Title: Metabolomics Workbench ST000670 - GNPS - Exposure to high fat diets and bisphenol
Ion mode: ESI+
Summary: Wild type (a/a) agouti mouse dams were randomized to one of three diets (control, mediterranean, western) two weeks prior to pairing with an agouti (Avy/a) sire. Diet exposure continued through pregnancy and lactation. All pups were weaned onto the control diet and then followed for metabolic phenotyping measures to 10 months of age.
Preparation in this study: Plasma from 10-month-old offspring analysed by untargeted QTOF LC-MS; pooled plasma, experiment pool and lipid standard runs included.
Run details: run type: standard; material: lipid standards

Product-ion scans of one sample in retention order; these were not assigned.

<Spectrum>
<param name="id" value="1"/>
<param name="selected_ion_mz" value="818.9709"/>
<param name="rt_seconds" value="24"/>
<Mz>268.9967 764.1988 654.9696 408.9612 490.9907 475.0293 763.9794 764.4933 758.9387 709.3773 284.9707 433.0069 764.0193 186.9940</Mz>
<i>100 79 52 37 36 36 34 34 34 33 28 25 23 22</i>
</Spectrum>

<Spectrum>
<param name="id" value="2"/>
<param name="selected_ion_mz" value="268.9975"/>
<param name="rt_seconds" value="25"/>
<Mz>186.9947 104.9926 268.9962 217.1037</Mz>
<i>100 87 43 36</i>
</Spectrum>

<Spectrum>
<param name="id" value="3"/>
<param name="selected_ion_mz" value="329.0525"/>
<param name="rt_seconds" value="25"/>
<Mz>329.0523 186.9955 268.9985 269.1348 164.9195 217.1074 247.0022 247.0954 104.9928 269.0765 117.0717 187.0184</Mz>
<i>100 14 9 7 3 2 2 1 1 1 1 1</i>
</Spectrum>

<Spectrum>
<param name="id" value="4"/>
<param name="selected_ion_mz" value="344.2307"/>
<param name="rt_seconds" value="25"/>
<Mz>329.0517 329.1920 327.1984 327.0768 344.2293 133.0859 269.0030 329.1583 329.1339 283.1777 229.1015 186.9947 89.0620 327.1742</Mz>
<i>100 41 33 30 21 15 11 7 7 4 4 4 4 4</i>
</Spectrum>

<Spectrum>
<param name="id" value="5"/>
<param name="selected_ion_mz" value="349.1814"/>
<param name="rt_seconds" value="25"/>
<Mz>349.1819 329.0549 327.1999 267.1544 327.0781 344.2240 329.1957 288.9554 344.9897 329.2118 344.1729 128.9508 344.9786 262.9883</Mz>
<i>100 27 24 18 15 13 10 9 6 6 5 4 4 4</i>
</Spectrum>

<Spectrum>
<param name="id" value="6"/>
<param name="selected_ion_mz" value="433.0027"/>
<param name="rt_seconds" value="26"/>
<Mz>344.9857 268.9969 262.9808 186.9950 388.1847 426.9881 433.0029 427.1222 104.9937 371.2267 260.9665 415.2629 209.0800 105.0690</Mz>
<i>100 98 87 54 46 38 33 15 11 9 9 8 8 7</i>
</Spectrum>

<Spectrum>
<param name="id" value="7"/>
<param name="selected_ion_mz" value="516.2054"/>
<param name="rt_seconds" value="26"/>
<Mz>516.2080 401.2144 433.2345 268.9948 432.9983 499.1831 433.2596 388.1838 260.9612 344.9802 499.3354 262.9767 326.9330 186.9942</Mz>
<i>100 16 13 6 4 4 3 3 2 2 2 1 1 1</i>
</Spectrum>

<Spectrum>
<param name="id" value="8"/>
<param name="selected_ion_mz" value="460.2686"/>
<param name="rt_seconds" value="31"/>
<Mz>445.2311 460.2680 74.0977 415.2114 119.0855 425.1313</Mz>
<i>100 86 42 8 7 4</i>
</Spectrum>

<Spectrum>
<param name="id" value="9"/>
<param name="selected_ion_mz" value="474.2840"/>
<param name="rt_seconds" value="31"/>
<Mz>474.2821 88.1132 88.0764 460.2663 387.1782</Mz>
<i>100 61 14 5 4</i>
</Spectrum>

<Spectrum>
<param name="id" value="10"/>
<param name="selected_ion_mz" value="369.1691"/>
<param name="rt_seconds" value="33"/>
<Mz>369.1639 351.2325 267.1648 105.0709 352.2050 267.2066 352.2283 128.9530 239.1435 127.0920 59.0546 159.0926 149.0561 267.0952</Mz>
<i>100 69 64 60 48 38 37 24 17 16 11 11 10 9</i>
</Spectrum>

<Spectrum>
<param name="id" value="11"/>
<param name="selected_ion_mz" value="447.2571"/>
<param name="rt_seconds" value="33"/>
<Mz>59.0622 60.0576 388.1808 430.1225 60.0831 105.0686 430.1889 369.1747 386.0908 387.1792 352.2331 268.1227 106.0727 121.0672</Mz>
<i>100 86 53 47 33 17 16 14 10 9 8 8 7 6</i>
</Spectrum>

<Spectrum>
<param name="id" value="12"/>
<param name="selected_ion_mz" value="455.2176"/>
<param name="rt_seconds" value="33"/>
<Mz>447.2477 455.2198 69.0460 447.2968 430.1206 387.1809 388.1848 386.0952 369.0031 105.0681 430.1872</Mz>
<i>100 68 51 25 19 16 14 6 5 5 4</i>
</Spectrum>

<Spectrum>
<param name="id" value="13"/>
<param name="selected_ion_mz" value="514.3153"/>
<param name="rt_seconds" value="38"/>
<Mz>514.3145 437.1929 453.1660 100.1131 415.2131 119.0866 281.1383 393.1775 55.0575 135.0795</Mz>
<i>100 47 34 20 16 10 2 2 2 2</i>
</Spectrum>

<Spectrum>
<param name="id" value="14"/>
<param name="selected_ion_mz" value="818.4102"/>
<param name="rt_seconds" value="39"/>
<Mz>415.2107 616.4592 432.2387 818.4094 387.1790 599.4345 119.0864 404.2080 281.1374 135.0810 349.2582 516.3271</Mz>
<i>100 81 53 26 24 19 16 11 6 4 3 3</i>
</Spectrum>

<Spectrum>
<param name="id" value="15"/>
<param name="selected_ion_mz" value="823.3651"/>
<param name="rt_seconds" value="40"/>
<Mz>437.1921 823.3657 415.2112 409.1632 432.2361 387.1778 818.4158 616.4619</Mz>
<i>100 32 29 29 15 11 7 7</i>
</Spectrum>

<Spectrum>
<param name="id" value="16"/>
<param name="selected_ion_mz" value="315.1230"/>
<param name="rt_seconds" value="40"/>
<Mz>149.0584 230.9905 315.1257 214.1568 212.9757 88.1147 273.0727 211.1133 105.0421 59.0617 210.1394 101.0589 149.0252 297.2655</Mz>
<i>100 9 8 8 7 7 6 5 5 4 4 4 3 3</i>
</Spectrum>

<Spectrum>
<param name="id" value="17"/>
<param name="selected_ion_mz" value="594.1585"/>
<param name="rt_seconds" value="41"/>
<Mz>577.1321 594.1583 460.2688 415.2112 135.0795 119.0861 281.1367 149.0221 193.0482</Mz>
<i>100 61 46 40 5 4 3 3 3</i>
</Spectrum>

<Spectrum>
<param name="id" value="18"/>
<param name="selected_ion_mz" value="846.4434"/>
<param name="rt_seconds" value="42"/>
<Mz>415.2102 432.2376 846.4396 577.1307 119.0855 594.1630 281.1382 135.0797</Mz>
<i>100 45 25 18 11 8 6 3</i>
</Spectrum>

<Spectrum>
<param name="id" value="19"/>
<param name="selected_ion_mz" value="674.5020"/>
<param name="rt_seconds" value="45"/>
<Mz>674.5029 657.4774 288.2892 175.1330 233.1740 291.2158 59.0515 349.2610 117.0912 407.2972 465.3446 437.1933 214.2536 367.2691</Mz>
<i>100 16 14 5 4 2 2 2 1 1 1 1 1 1</i>
</Spectrum>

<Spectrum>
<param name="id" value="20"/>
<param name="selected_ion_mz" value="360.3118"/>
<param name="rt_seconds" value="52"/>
<Mz>360.3106 337.2350 163.0745 337.0784 191.1774 250.9733 343.1530 105.0330 294.9865 319.1455 153.1266 135.1177 232.9639 246.0748</Mz>
<i>100 77 75 12 12 9 7 5 4 4 3 3 3 3</i>
</Spectrum>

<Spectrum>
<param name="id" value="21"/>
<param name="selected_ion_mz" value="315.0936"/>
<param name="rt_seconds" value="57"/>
<Mz>225.0425 288.2517 223.0642 299.0613 288.1499 227.0217 283.0313 288.2871 59.0628 256.1235 88.1122 212.9730 266.9956 280.2323</Mz>
<i>100 82 53 36 24 22 17 16 15 14 13 13 12 12</i>
</Spectrum>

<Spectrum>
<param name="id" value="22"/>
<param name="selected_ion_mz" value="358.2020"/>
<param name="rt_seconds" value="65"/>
<Mz>341.0936 292.9851 358.2007 335.1274 274.9747 313.1415 256.9633 149.0224 247.0555 91.0549 335.0323 250.9766 233.0312 152.0611</Mz>
<i>100 95 62 40 26 22 16 15 13 8 8 6 5 4</i>
</Spectrum>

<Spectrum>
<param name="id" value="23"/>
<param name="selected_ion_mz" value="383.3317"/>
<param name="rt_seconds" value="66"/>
<Mz>383.3300 318.3013 256.2631 274.2723 318.2085 301.1407 357.0089 81.0681</Mz>
<i>100 39 13 2 2 2 2 1</i>
</Spectrum>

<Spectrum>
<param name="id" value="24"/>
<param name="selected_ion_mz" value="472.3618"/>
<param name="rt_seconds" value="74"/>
<Mz>472.3630 428.3375 405.2613 427.3030 315.1784 428.3766 383.3189 455.2498 342.0406 271.1609 271.1462 147.0820 88.1125 383.2713</Mz>
<i>100 37 13 13 7 5 4 4 2 2 1 1 1 1</i>
</Spectrum>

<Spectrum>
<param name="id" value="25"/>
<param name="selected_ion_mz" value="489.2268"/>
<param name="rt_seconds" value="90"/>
<Mz>489.2270 105.0701 472.3363 249.1169 383.1528 369.1780 384.8856 369.1641 119.0491 293.0994 403.0362 376.8886 328.2538 454.3747</Mz>
<i>100 19 14 10 8 7 7 7 6 6 5 4 3 3</i>
</Spectrum>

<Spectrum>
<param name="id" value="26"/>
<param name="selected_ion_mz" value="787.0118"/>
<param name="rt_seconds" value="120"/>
<Mz>532.3376 510.3549 473.2623 533.3420 184.0728 492.3457</Mz>
<i>100 30 26 12 5 4</i>
</Spectrum>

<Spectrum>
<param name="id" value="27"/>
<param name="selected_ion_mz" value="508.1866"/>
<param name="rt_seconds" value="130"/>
<Mz>508.1883 463.1309 371.1010 223.0638 297.0826 299.0609 445.1184 491.2856 167.0554 355.0699 225.0427 379.1646 359.0620 506.5782</Mz>
<i>100 14 11 10 9 8 7 5 4 3 2 2 1 1</i>
</Spectrum>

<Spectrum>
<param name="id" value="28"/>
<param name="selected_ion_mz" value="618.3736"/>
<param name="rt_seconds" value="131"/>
<Mz>618.3769 88.1135 508.1866 616.4059 531.2748 472.2319 299.0659 508.3574 508.3173 445.1285 119.0873 533.3337 297.0786 583.4272</Mz>
<i>100 17 10 3 3 2 1 1 1 1 1 1 1 1</i>
</Spectrum>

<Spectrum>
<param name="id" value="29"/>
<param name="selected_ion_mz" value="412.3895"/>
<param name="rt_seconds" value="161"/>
<Mz>376.3197 412.3904 59.0623 395.2625 175.1313 117.0893 367.2722 395.3034 395.3911 292.9852 203.1247</Mz>
<i>100 67 57 25 5 4 4 4 3 3 3</i>
</Spectrum>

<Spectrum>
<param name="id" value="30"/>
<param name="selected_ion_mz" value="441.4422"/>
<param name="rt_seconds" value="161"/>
<Mz>88.1133 441.4398 412.3913 395.2666 424.2563 412.2907 376.3173 171.0131 153.0065 354.3322 88.0770 59.0640 190.9541 250.9828</Mz>
<i>100 91 55 24 15 15 13 12 12 9 9 8 6 6</i>
</Spectrum>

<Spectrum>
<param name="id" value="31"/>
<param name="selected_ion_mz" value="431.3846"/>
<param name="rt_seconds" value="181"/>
<Mz>431.3823 149.0238 391.2839 244.1906 173.1316 279.1610 167.0326 228.1969 209.1527 226.1781 147.1181 191.1444 131.0856 211.1713</Mz>
<i>100 68 35 25 15 13 12 12 8 8 5 5 4 4</i>
</Spectrum>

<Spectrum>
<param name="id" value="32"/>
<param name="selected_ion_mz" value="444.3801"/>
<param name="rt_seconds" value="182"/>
<Mz>444.3780 59.0623 431.3816 431.2665 228.1945 431.3379 315.1796 399.2641</Mz>
<i>100 85 24 7 5 4 4 3</i>
</Spectrum>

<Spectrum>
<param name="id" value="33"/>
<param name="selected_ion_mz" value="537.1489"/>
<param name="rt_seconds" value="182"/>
<Mz>444.3768 355.0690 371.1017 285.0108 373.0757 431.3782 299.0596 537.1443 223.0623 503.1180 267.0237 447.1013 427.2972 223.0764</Mz>
<i>100 51 41 28 22 18 14 10 9 7 7 7 7 5</i>
</Spectrum>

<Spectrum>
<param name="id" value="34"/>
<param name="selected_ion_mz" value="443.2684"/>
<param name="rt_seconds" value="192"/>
<Mz>367.2816 443.2675 327.2200 345.2302 309.2110 383.2473 341.2359 359.2443 401.2575</Mz>
<i>100 61 46 40 9 8 8 5 5</i>
</Spectrum>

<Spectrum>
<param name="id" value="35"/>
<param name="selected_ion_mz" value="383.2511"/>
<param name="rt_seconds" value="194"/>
<Mz>351.3073 383.2508 341.2367 327.2177 359.2447</Mz>
<i>100 15 7 4 4</i>
</Spectrum>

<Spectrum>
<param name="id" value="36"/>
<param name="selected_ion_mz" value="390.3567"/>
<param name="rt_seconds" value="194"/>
<Mz>383.3290 390.3584 351.3069 383.2798 359.2493 355.2971 149.0240 341.2354 263.2347 373.2392</Mz>
<i>100 39 19 7 6 5 5 3 3 3</i>
</Spectrum>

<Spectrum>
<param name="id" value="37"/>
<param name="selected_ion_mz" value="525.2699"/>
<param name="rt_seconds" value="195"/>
<Mz>465.2487 525.2693 367.2803 391.2097 409.2228 213.0036 449.2787 389.2639 449.3320 405.2327</Mz>
<i>100 32 26 11 10 8 6 5 3 3</i>
</Spectrum>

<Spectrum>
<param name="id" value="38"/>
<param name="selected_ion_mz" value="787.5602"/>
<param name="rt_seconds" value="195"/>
<Mz>787.5576 443.2667 727.5342 465.2481 327.2190 345.2278 653.4958 401.2531 635.4901 383.2466 461.2808 309.2108</Mz>
<i>100 91 36 12 11 9 9 8 7 5 4 3</i>
</Spectrum>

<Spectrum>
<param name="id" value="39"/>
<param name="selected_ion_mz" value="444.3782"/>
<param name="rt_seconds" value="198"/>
<Mz>59.0627 444.3791 346.2363 328.2247 250.1777 149.0228 327.2195 391.2880 384.2501 399.2513 345.2331 236.1587 427.3070 342.2373</Mz>
<i>100 96 23 22 13 9 9 9 6 5 5 5 5 4</i>
</Spectrum>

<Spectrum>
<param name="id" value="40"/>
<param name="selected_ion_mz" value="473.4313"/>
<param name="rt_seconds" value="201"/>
<Mz>88.1130 473.4299 413.2658 88.0768</Mz>
<i>100 71 17 13</i>
</Spectrum>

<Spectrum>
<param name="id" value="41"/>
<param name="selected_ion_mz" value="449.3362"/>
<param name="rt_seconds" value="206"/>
<Mz>59.0627 449.3377 436.3413 391.2849 149.0241 413.2661 279.1585 167.0336 436.2157</Mz>
<i>100 67 48 41 20 9 5 3 3</i>
</Spectrum>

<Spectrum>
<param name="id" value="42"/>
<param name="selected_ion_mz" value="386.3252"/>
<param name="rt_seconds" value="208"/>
<Mz>363.2512 386.3255 341.2686 369.1310 363.1479</Mz>
<i>100 41 12 7 4</i>
</Spectrum>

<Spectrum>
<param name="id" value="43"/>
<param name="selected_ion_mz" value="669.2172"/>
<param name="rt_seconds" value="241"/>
<Mz>669.2219 656.2241 59.0624 279.0928 413.2654 593.1516 371.1000</Mz>
<i>100 77 21 7 6 4 3</i>
</Spectrum>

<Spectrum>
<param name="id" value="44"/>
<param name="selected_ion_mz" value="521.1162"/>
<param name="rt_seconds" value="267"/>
<Mz>299.0601 223.0621 225.0419 503.1072 355.0672 297.0802 227.0229 418.9769 521.1194 371.3170 330.9292 285.0120 149.0442 504.3069</Mz>
<i>100 67 40 21 21 15 12 12 12 12 12 10 10 10</i>
</Spectrum>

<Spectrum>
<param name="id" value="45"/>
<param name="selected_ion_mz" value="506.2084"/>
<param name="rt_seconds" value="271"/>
<Mz>383.3307 383.3991 506.2100 338.3386 360.3191 88.1127</Mz>
<i>100 77 16 9 6 4</i>
</Spectrum>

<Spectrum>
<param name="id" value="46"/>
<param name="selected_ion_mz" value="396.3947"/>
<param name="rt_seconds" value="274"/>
<Mz>360.3224 59.0624 396.3938 338.3405</Mz>
<i>100 63 13 9</i>
</Spectrum>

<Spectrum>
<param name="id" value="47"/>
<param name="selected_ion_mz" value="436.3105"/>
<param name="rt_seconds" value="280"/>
<Mz>149.0235 391.2847 436.3106 394.2989 167.0339 279.1596 392.2834 113.1333 261.1487 71.0875 419.3146 412.3120</Mz>
<i>100 91 41 29 19 16 4 4 4 4 4 3</i>
</Spectrum>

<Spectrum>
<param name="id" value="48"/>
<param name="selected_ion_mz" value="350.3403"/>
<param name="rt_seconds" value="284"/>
<Mz>350.3411 279.0935 219.0571 149.0211 195.0176 195.0541 237.0602 86.0981 173.0512 177.0069 219.0771 177.0415 279.1143 315.1845</Mz>
<i>100 22 15 8 6 5 5 4 4 3 3 3 3 2</i>
</Spectrum>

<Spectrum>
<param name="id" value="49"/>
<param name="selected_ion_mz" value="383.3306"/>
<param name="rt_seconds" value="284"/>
<Mz>383.3313 350.3405 357.0099 350.1843 350.3645 195.0128 365.3258 333.2154</Mz>
<i>100 68 4 3 3 2 2 2</i>
</Spectrum>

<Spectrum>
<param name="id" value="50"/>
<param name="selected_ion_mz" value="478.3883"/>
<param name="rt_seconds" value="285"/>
<Mz>88.1131 478.3872 413.2664 449.3390 88.0759</Mz>
<i>100 43 11 4 3</i>
</Spectrum>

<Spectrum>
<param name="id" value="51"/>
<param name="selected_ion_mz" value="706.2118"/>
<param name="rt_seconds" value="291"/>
<Mz>706.2077 436.3417 391.2833 373.0971 357.0678 671.1762 375.0954 149.0233 431.0847 447.1187 449.1146 359.0654 433.0833 358.0674</Mz>
<i>100 42 31 24 20 16 15 15 15 14 12 12 11 11</i>
</Spectrum>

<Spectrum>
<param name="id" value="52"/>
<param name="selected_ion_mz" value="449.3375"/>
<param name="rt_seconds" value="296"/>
<Mz>59.0629 449.3362 419.3133 413.2652 149.0233 293.1726</Mz>
<i>100 60 23 15 12 4</i>
</Spectrum>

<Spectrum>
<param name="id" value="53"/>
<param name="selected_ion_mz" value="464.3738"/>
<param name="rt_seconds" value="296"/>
<Mz>464.3694 449.3394 419.3152 74.0981 149.0217 293.1750 171.1360 449.2885 275.1618 447.3441 413.2578 71.0875 171.1542 413.2478</Mz>
<i>100 96 46 27 17 12 10 8 7 6 6 5 4 3</i>
</Spectrum>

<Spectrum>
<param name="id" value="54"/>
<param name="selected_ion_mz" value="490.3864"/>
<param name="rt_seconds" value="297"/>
<Mz>464.3763 490.3884 100.1140 419.3146 371.2427 449.3383 149.0237 431.0781 387.9544 275.1657 422.1246 388.9350</Mz>
<i>100 87 54 51 31 20 12 5 5 4 3 3</i>
</Spectrum>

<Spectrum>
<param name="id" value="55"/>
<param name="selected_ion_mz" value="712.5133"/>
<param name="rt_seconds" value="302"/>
<Mz>712.5136 683.4588 88.1123 623.2983</Mz>
<i>100 47 13 2</i>
</Spectrum>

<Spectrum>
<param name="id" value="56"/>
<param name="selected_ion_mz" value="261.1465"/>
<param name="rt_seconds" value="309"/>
<Mz>98.9751 195.0176 178.0447 158.0129 196.0194 196.0567 177.0462 195.0520 116.9854 201.0653 176.0239 159.0119 99.9791 141.0031</Mz>
<i>100 85 53 45 44 42 37 34 34 28 28 28 25 24</i>
</Spectrum>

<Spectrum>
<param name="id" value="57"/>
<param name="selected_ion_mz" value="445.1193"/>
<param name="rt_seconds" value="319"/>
<Mz>359.0268 429.0869 315.0048 445.1202 428.3661 428.3084 167.0541 342.9991 322.9123 402.9402 203.1265 355.0671 272.9546 316.9832</Mz>
<i>100 58 32 26 18 10 9 8 7 6 5 5 5 4</i>
</Spectrum>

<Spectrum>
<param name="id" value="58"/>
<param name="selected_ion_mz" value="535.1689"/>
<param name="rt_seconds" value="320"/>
<Mz>292.9847 475.2980 363.1688 355.0727 432.9666 223.0639 225.0419 299.0588 359.0333 419.2325 416.0520 458.1411 429.0875 313.1135</Mz>
<i>100 98 77 74 70 66 59 56 54 53 39 37 36 34</i>
</Spectrum>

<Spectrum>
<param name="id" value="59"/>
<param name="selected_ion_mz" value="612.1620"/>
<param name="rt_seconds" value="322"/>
<Mz>299.0610 355.0692 612.1612 297.0817 223.0631 595.1344 373.0797 225.0422 281.0495 505.0850 489.0538 285.0091 371.0993 418.9944</Mz>
<i>100 76 71 59 27 23 14 13 10 9 8 6 6 6</i>
</Spectrum>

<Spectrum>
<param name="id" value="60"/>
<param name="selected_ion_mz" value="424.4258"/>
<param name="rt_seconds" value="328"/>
<Mz>59.0624 424.4271 366.3761 411.4313 239.1481 394.2808 101.0599 133.0857 349.3434 407.3459 331.3372</Mz>
<i>100 38 33 24 8 6 6 6 4 4 3</i>
</Spectrum>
